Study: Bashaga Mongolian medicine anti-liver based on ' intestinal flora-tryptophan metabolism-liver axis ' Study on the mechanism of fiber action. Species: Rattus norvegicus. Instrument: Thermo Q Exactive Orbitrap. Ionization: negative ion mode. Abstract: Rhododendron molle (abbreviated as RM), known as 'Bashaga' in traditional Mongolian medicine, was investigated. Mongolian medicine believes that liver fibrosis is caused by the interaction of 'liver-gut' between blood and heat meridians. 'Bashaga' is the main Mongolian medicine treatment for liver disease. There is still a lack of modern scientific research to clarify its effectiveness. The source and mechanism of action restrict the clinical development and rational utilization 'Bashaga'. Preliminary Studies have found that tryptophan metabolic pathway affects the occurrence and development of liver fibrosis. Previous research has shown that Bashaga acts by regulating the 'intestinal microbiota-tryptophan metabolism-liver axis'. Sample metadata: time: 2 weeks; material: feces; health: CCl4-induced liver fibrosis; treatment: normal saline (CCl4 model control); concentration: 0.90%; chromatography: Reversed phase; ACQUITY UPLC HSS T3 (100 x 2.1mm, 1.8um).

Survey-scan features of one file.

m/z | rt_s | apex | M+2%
503.2319 | 305 | 2.1e5 | -
457.2963 | 305 | 1.5e5 | -
196.9058 | 305 | 7.6e4 | -
379.2492 | 305 | 7.4e4 | -
297.8271 | 305 | 4.8e4 | -
241.9113 | 305 | 4.7e4 | -
129.0545 | 305 | 2.9e4 | -
553.2447 | 308 | 3.4e5 | -
538.2923 | 308 | 2.8e5 | -
349.2021 | 308 | 2.0e5 | -
423.2061 | 308 | 1.5e5 | -
324.2003 | 308 | 1.3e5 | -
402.3127 | 308 | 6.3e4 | -
383.2080 | 308 | 5.4e4 | -
698.9092 | 308 | 4.5e4 | -
378.2366 | 308 | 4.1e4 | -
526.3022 | 308 | 3.2e4 | -
463.3068 | 310 | 3.9e5 | -
465.3222 | 310 | 3.4e5 | -
259.1913 | 310 | 3.1e5 | -
565.2838 | 310 | 2.8e5 | -
553.2837 | 310 | 1.7e5 | -
445.2960 | 310 | 1.7e5 | -
545.2787 | 310 | 1.2e5 | -
719.4129 | 310 | 1.0e5 | -
555.3536 | 310 | 9.9e4 | -
484.2769 | 310 | 8.8e4 | -
476.3100 | 310 | 8.3e4 | -
409.2054 | 310 | 7.4e4 | -
293.6300 | 310 | 6.9e4 | -
523.2729 | 310 | 6.6e4 | -
145.9296 | 310 | 4.8e4 | -
549.2887 | 310 | 4.3e4 | -
325.8537 | 310 | 3.9e4 | -
117.0545 | 310 | 3.7e4 | -
125.8978 | 310 | 3.5e4 | -
149.9121 | 312 | 4.6e5 | -
249.1130 | 312 | 3.9e5 | -
811.4846 | 312 | 2.9e5 | -
311.1864 | 312 | 2.4e5 | -
498.2821 | 312 | 2.4e5 | -
485.2912 | 312 | 1.6e5 | -
242.8995 | 312 | 1.2e5 | -
507.2958 | 312 | 8.4e4 | -
480.2714 | 312 | 7.8e4 | -
399.2384 | 312 | 2.8e4 | -
567.2994 | 314 | 2.9e5 | -
495.3329 | 314 | 2.6e5 | -
335.2229 | 314 | 9.1e4 | -
419.2441 | 314 | 8.3e4 | -
659.3185 | 314 | 7.3e4 | -
455.2808 | 314 | 2.9e4 | -
280.1243 | 316 | 2.5e5 | -
421.1902 | 316 | 2.4e5 | -
499.3064 | 316 | 2.2e5 | -
161.8747 | 316 | 1.5e5 | -
622.1928 | 316 | 1.3e5 | -
225.0551 | 316 | 1.2e5 | -
171.0191 | 316 | 1.2e5 | -
555.3306 | 316 | 1.1e5 | -
417.1951 | 316 | 8.6e4 | -
448.3151 | 316 | 8.0e4 | -
655.4420 | 316 | 7.9e4 | -
555.2985 | 316 | 7.1e4 | -
146.0236 | 316 | 6.1e4 | -
243.1963 | 316 | 5.6e4 | -
328.0523 | 316 | 5.5e4 | -
252.7775 | 316 | 5.0e4 | -
556.1209 | 316 | 3.2e4 | -
197.8514 | 316 | 3.0e4 | -
164.8351 | 318 | 5.2e5 | -
926.4837 | 318 | 4.8e5 | -
580.1973 | 318 | 4.7e5 | -
381.1718 | 318 | 4.7e5 | -
191.8543 | 318 | 4.2e5 | -
461.2913 | 318 | 3.9e5 | -
135.9698 | 318 | 3.9e5 | -
551.3046 | 318 | 3.7e5 | -
527.1867 | 318 | 3.5e5 | -
571.1953 | 318 | 2.7e5 | -
544.1765 | 318 | 2.6e5 | -
535.2202 | 318 | 2.5e5 | -
191.9455 | 318 | 2.4e5 | -
185.8648 | 318 | 2.3e5 | -
605.2029 | 318 | 2.3e5 | -
145.8611 | 318 | 2.3e5 | -
554.1238 | 318 | 2.1e5 | -
521.2424 | 318 | 2.0e5 | -
578.2194 | 318 | 2.0e5 | -
552.1274 | 318 | 2.0e5 | -
159.8776 | 318 | 1.9e5 | -
493.3535 | 318 | 1.8e5 | -
524.3045 | 318 | 1.7e5 | -
208.9358 | 318 | 1.4e5 | -
457.2809 | 318 | 1.4e5 | -
485.3273 | 318 | 1.3e5 | -
126.8798 | 318 | 1.2e5 | -
582.2127 | 318 | 1.0e5 | -
311.1499 | 318 | 9.9e4 | -
683.1458 | 318 | 9.8e4 | -
